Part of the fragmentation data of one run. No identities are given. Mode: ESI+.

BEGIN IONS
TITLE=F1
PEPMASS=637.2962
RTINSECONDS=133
187.0800 99
258.1874 288
259.1620 91
302.9781 83
313.9137 80
385.7502 69
388.1089 77
407.9613 85
434.2164 226
472.0296 69
489.0122 83
527.4894 85
539.7610 67
556.3455 104
622.0225 75
627.3135 75
633.7778 99
637.3002 999
END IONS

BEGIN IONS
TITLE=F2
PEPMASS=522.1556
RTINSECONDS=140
129.0625 123
176.1049 90
243.8489 87
276.9558 95
284.1356 87
309.9594 98
322.0625 84
346.1217 960
347.1279 106
348.1175 162
372.9477 87
420.8237 76
428.8677 92
441.1445 76
459.0333 92
482.9319 81
515.2025 112
522.1539 999
END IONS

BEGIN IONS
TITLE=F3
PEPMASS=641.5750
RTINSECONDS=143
106.0279 636
106.0481 681
185.0392 772
313.1215 681
342.0974 818
358.9372 659
400.8798 590
405.2079 522
406.9326 409
460.9643 659
466.8507 454
468.1206 999
513.2997 590
514.8337 749
530.9905 659
537.0047 590
538.9155 726
578.9374 500
END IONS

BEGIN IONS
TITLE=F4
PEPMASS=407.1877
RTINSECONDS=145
102.0530 46
116.0708 100
128.1256 69
175.1214 31
219.9960 41
288.2033 117
345.2312 41
346.2224 34
349.1924 36
360.9615 52
407.1914 999
END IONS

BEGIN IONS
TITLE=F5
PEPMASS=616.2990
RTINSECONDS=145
159.0787 387
187.0679 591
212.9244 377
263.0992 387
274.9327 438
309.1511 418
311.9535 510
356.9033 428
413.9828 479
476.9023 408
478.2453 764
479.1891 377
523.0754 377
533.9290 377
608.3525 510
610.3028 764
610.6201 673
616.2925 999
END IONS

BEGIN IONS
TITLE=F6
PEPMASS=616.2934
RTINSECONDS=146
102.0526 325
106.0483 325
134.0440 308
262.1294 383
268.1021 383
269.9375 441
435.2073 358
436.8436 366
480.9500 333
548.5974 366
552.7783 333
554.2870 316
566.9799 316
608.3483 524
609.3456 433
610.3030 999
610.6318 583
616.2943 666
END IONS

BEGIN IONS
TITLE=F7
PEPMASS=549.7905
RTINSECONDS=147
111.0754 46
175.1207 55
216.1065 49
252.1802 46
271.1798 55
297.1599 55
316.1299 49
324.0859 47
324.1490 155
359.2097 64
397.1772 48
472.7382 49
502.3610 53
538.2598 50
542.2872 52
543.7676 49
548.2017 49
549.7904 999
END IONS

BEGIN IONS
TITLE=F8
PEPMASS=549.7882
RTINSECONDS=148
110.0704 333
130.1075 105
169.0735 83
175.0345 73
211.1334 97
227.1403 102
296.1685 107
299.1896 83
307.1279 87
324.1456 260
341.1734 92
353.0351 87
366.8520 131
439.9707 78
464.1788 97
494.0371 87
542.5422 119
549.7878 999
END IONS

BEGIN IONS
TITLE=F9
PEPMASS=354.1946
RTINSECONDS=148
112.0842 112
120.0808 999
121.0853 125
155.0831 132
158.0926 123
162.1113 146
172.1126 102
175.1207 412
176.1105 97
193.1433 89
210.1258 562
217.1324 342
237.1326 168
254.1635 259
255.0073 87
305.1601 129
322.1854 674
348.1937 159
END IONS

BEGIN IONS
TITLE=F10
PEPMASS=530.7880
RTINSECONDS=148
86.0981 68
87.0945 87
157.1085 61
157.1366 228
167.0847 68
185.1244 116
209.1393 63
272.0507 103
307.2272 65
404.2141 80
418.9164 106
441.9911 65
449.0685 72
461.6788 89
472.2095 78
506.0105 97
529.1933 82
530.7855 999
END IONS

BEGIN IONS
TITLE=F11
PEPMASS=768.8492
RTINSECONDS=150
136.0804 46
172.0846 40
187.0714 41
428.1429 46
442.1645 64
445.2544 64
446.1498 59
460.1719 84
560.2921 46
586.2193 49
632.2131 47
645.3435 150
646.3256 40
675.8122 63
735.7512 39
759.8525 47
760.8286 58
768.8503 999
END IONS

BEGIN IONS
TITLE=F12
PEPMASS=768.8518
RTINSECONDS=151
182.0812 151
239.1054 204
354.1792 138
442.1573 85
445.2592 201
574.2924 112
575.3091 60
645.3350 205
646.3270 68
662.1658 61
676.8389 87
707.6929 68
730.1323 63
737.2000 59
758.4234 78
759.8505 61
760.8151 70
768.8523 999
END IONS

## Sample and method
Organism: Homo sapiens
MS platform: maXis
Preparation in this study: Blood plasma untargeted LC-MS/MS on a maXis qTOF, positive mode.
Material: blood plasma
Clinical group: before antibiotics
Treatment: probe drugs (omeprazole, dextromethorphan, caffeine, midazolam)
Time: 240 min after dosing
Method: LC-MS/MS positive mode maXis
Project: INN - Drug Metabolism Blood
